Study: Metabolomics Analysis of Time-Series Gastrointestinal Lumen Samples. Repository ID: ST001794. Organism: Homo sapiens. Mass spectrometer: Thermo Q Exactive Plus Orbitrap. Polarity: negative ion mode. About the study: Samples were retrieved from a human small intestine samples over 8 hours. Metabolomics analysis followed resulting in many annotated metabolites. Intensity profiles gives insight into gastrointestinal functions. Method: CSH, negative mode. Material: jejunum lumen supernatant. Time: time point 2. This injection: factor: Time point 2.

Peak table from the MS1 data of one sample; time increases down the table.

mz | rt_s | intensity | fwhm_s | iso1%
135.034 | 620 | 2.7e5 | 4 | -
199.169 | 620 | 1.6e5 | 7 | -
227.201 | 620 | 1.3e5 | 19 | -
322.893 | 620 | 7.7e4 | 3 | -
213.133 | 621 | 1.6e5 | 6 | -
166.982 | 621 | 6.0e4 | 4 | -
347.010 | 621 | 1.2e5 | 2 | -
201.024 | 622 | 1.9e5 | 6 | -
213.019 | 622 | 1.7e5 | 2 | -
213.015 | 622 | 1.2e5 | 7 | -
234.981 | 622 | 1.1e5 | 20 | -
334.106 | 622 | 5.6e4 | 3 | -
173.117 | 622 | 6.1e4 | 10 | -
156.942 | 622 | 5.9e4 | 12 | -
272.095 | 623 | 7.3e4 | 7 | -
331.035 | 623 | 5.6e4 | 6 | -
619.460 | 623 | 1.4e5 | 4 | -
300.125 | 623 | 7.5e4 | 5 | -
300.008 | 623 | 7.1e4 | 7 | -
220.995 | 623 | 6.9e4 | 2 | -
148.112 | 624 | 1.7e5 | 2 | -
577.413 | 624 | 7.7e4 | 14 | -
172.096 | 624 | 6.3e4 | 4 | -
119.945 | 624 | 5.9e4 | 3 | -
550.973 | 624 | 5.4e4 | 4 | -
173.956 | 625 | 1.9e5 | 12 | -
215.080 | 625 | 9.1e4 | 6 | -
146.023 | 625 | 7.5e4 | 7 | -
262.975 | 625 | 2.3e5 | 26 | -
215.081 | 625 | 6.6e4 | 3 | -
214.012 | 625 | 6.0e4 | 5 | -
212.096 | 626 | 2.2e5 | 5 | -
384.970 | 626 | 1.5e5 | 4 | -
370.243 | 626 | 6.7e4 | 15 | -
320.971 | 626 | 5.5e4 | 3 | -
154.995 | 626 | 1.3e5 | 9 | -
466.972 | 626 | 7.5e4 | 10 | -
318.979 | 626 | 7.0e4 | 6 | -
396.970 | 626 | 6.9e4 | 22 | -
208.934 | 627 | 2.3e5 | 3 | -
494.920 | 627 | 1.5e5 | 4 | -
176.948 | 627 | 6.4e4 | 4 | -
218.963 | 627 | 6.1e4 | 5 | -
365.266 | 627 | 6.8e4 | 6 | -
220.995 | 628 | 1.3e5 | 9 | -
455.249 | 628 | 7.0e4 | 6 | -
246.980 | 628 | 6.6e4 | 13 | -
213.136 | 629 | 1.5e5 | 6 | -
497.000 | 629 | 1.5e5 | 2 | -
482.332 | 629 | 1.4e5 | 6 | -
486.899 | 629 | 1.3e5 | 4 | -
359.030 | 629 | 1.3e5 | 3 | -
217.038 | 629 | 7.6e4 | 10 | -
330.963 | 629 | 6.8e4 | 15 | -
213.089 | 629 | 1.8e5 | 11 | -
300.911 | 629 | 1.5e5 | 3 | -
418.966 | 629 | 1.3e5 | 7 | -
157.086 | 629 | 1.2e5 | 7 | -
494.968 | 629 | 7.2e4 | 14 | -
302.968 | 629 | 6.8e4 | 6 | -
137.026 | 629 | 2.5e5 | 8 | -
176.982 | 629 | 1.7e5 | 7 | -
166.982 | 629 | 6.8e4 | 8 | -
215.081 | 629 | 5.5e4 | 3 | -
284.990 | 630 | 3.8e5 | 182 | -
263.012 | 630 | 2.3e5 | 3 | -
394.287 | 630 | 1.6e5 | 4 | -
294.179 | 630 | 7.8e4 | 4 | -
414.998 | 630 | 7.6e4 | 8 | -
232.964 | 630 | 7.1e4 | 9 | -
306.955 | 630 | 7.1e4 | 5 | -
240.105 | 630 | 6.5e4 | 5 | -
297.152 | 630 | 6.4e4 | 4 | -
297.997 | 630 | 6.2e4 | 8 | -
212.052 | 630 | 2.1e5 | 8 | -
337.235 | 630 | 6.2e4 | 8 | -
470.267 | 630 | 5.5e4 | 3 | -
115.919 | 631 | 1.8e5 | 3 | -
138.018 | 631 | 1.3e5 | 6 | -
465.324 | 631 | 7.4e4 | 10 | -
270.974 | 631 | 5.4e4 | 4 | -
430.968 | 632 | 7.5e4 | 9 | -
493.357 | 632 | 6.9e4 | 6 | -
290.175 | 632 | 6.1e4 | 6 | -
217.007 | 633 | 7.9e4 | 10 | -
213.135 | 633 | 1.8e5 | 4 | -
210.931 | 633 | 1.3e5 | 5 | -
405.303 | 633 | 1.3e5 | 7 | -
322.893 | 633 | 5.7e4 | 5 | -
141.009 | 634 | 2.1e5 | 9 | -
302.088 | 634 | 1.5e5 | 3 | -
418.912 | 634 | 1.1e5 | 29 | -
933.724 | 634 | 6.7e4 | 2 | -
135.034 | 634 | 2.7e5 | 10 | -
146.023 | 634 | 7.9e4 | 13 | -
160.972 | 635 | 8.2e4 | 5 | -
269.088 | 635 | 1.5e5 | 5 | -
359.998 | 635 | 1.3e5 | 14 | -
166.992 | 635 | 6.9e4 | 6 | -
185.046 | 635 | 6.8e4 | 8 | -
214.127 | 635 | 5.5e4 | 7 | -
212.096 | 635 | 2.3e5 | 4 | -
468.969 | 635 | 1.3e5 | 8 | -
129.054 | 635 | 7.8e4 | 24 | -
234.981 | 635 | 7.4e4 | 22 | -
213.089 | 636 | 1.6e5 | 8 | -
136.990 | 636 | 1.4e5 | 8 | -
215.081 | 636 | 9.4e4 | 3 | -
466.972 | 636 | 6.5e4 | 3 | -
332.995 | 636 | 1.8e5 | 5 | -
216.996 | 636 | 7.9e4 | 17 | -
337.235 | 636 | 7.0e4 | 2 | -
705.551 | 636 | 6.4e4 | 5 | -
334.949 | 637 | 1.8e5 | 4 | -
116.927 | 637 | 1.7e5 | 4 | -
334.106 | 637 | 1.3e5 | 5 | -
318.979 | 637 | 1.3e5 | 4 | -
220.019 | 637 | 6.6e4 | 31 | -
470.267 | 637 | 6.0e4 | 7 | -
119.024 | 637 | 6.5e4 | 3 | -
256.235 | 638 | 1.8e5 | 6 | -
215.081 | 638 | 1.1e5 | 4 | -
233.154 | 638 | 8.0e4 | 9 | -
430.968 | 638 | 7.6e4 | 3 | -
217.007 | 638 | 7.1e4 | 3 | -
278.938 | 638 | 6.8e4 | 11 | -
212.103 | 639 | 1.5e5 | 5 | -
159.977 | 639 | 1.1e5 | 17 | -
359.030 | 639 | 7.5e4 | 8 | -
400.982 | 639 | 6.1e4 | 7 | -
212.926 | 639 | 2.4e5 | 4 | -
126.091 | 639 | 1.5e5 | 3 | -
270.974 | 639 | 1.3e5 | 5 | -
330.914 | 639 | 7.0e4 | 3 | -
215.081 | 639 | 6.3e4 | 5 | -
160.972 | 639 | 5.8e4 | 3 | -
434.337 | 640 | 2.4e5 | 10 | -
891.678 | 640 | 2.0e5 | 5 | 91
465.325 | 640 | 1.5e5 | 3 | -
933.724 | 640 | 1.3e5 | 6 | -
414.998 | 640 | 1.3e5 | 8 | -
213.015 | 640 | 5.9e4 | 3 | -
217.038 | 640 | 5.6e4 | 6 | -
483.327 | 640 | 1.6e5 | 4 | -
142.022 | 640 | 7.0e4 | 7 | -
276.942 | 641 | 2.4e5 | 21 | -
141.047 | 641 | 2.2e5 | 4 | -
396.930 | 641 | 1.9e5 | 4 | -
493.357 | 641 | 7.3e4 | 3 | -
445.353 | 641 | 6.9e4 | 3 | -
212.038 | 641 | 6.4e4 | 4 | -
232.965 | 641 | 6.0e4 | 3 | -
140.986 | 641 | 2.6e5 | 4 | -
118.028 | 641 | 2.1e5 | 6 | -
420.322 | 641 | 1.7e5 | 7 | -
409.290 | 641 | 6.1e4 | 6 | -
507.373 | 642 | 2.8e5 | 5 | -
135.034 | 642 | 2.7e5 | 7 | -
210.059 | 642 | 2.5e5 | 10 | -
224.022 | 642 | 2.4e5 | 5 | -
379.268 | 642 | 2.2e5 | 14 | -
129.091 | 642 | 1.5e5 | 3 | -
196.024 | 642 | 1.2e5 | 15 | -
141.006 | 642 | 6.8e4 | 6 | -
138.018 | 642 | 6.7e4 | 6 | -
278.938 | 642 | 6.6e4 | 3 | -
366.992 | 642 | 3.0e5 | 72 | -
413.002 | 642 | 3.0e5 | 17 | -
523.000 | 642 | 2.4e5 | 5 | -
482.985 | 642 | 2.1e5 | 3 | -
819.639 | 642 | 1.9e5 | 4 | -
439.282 | 642 | 1.6e5 | 2 | -
463.011 | 642 | 1.6e5 | 7 | -
619.460 | 642 | 1.3e5 | 8 | -
297.152 | 642 | 7.5e4 | 4 | -
444.983 | 642 | 6.2e4 | 4 | -
255.153 | 642 | 6.1e4 | 4 | -
831.657 | 642 | 5.8e4 | 2 | -
146.096 | 642 | 5.6e4 | 3 | -
116.971 | 642 | 4.2e5 | 74 | -
362.981 | 642 | 2.0e5 | 9 | -
434.980 | 642 | 1.3e5 | 10 | -
272.095 | 642 | 7.1e4 | 20 | -
256.956 | 642 | 6.4e4 | 12 | -
143.020 | 643 | 3.2e5 | 46 | -
213.134 | 643 | 1.7e5 | 20 | -
306.955 | 643 | 1.3e5 | 9 | -
213.023 | 643 | 7.5e4 | 4 | -
171.019 | 643 | 5.5e4 | 3 | -
210.931 | 644 | 1.7e5 | 4 | -
166.992 | 644 | 7.5e4 | 4 | -
374.942 | 644 | 6.7e4 | 4 | -
280.978 | 644 | 2.0e5 | 12 | -
495.005 | 644 | 8.0e4 | 3 | -
551.031 | 644 | 7.0e4 | 6 | -
394.262 | 644 | 6.8e4 | 7 | -
198.974 | 644 | 6.7e4 | 6 | -
218.962 | 645 | 6.4e4 | 5 | -
212.052 | 645 | 2.8e5 | 11 | -
142.022 | 645 | 7.5e4 | 2 | -
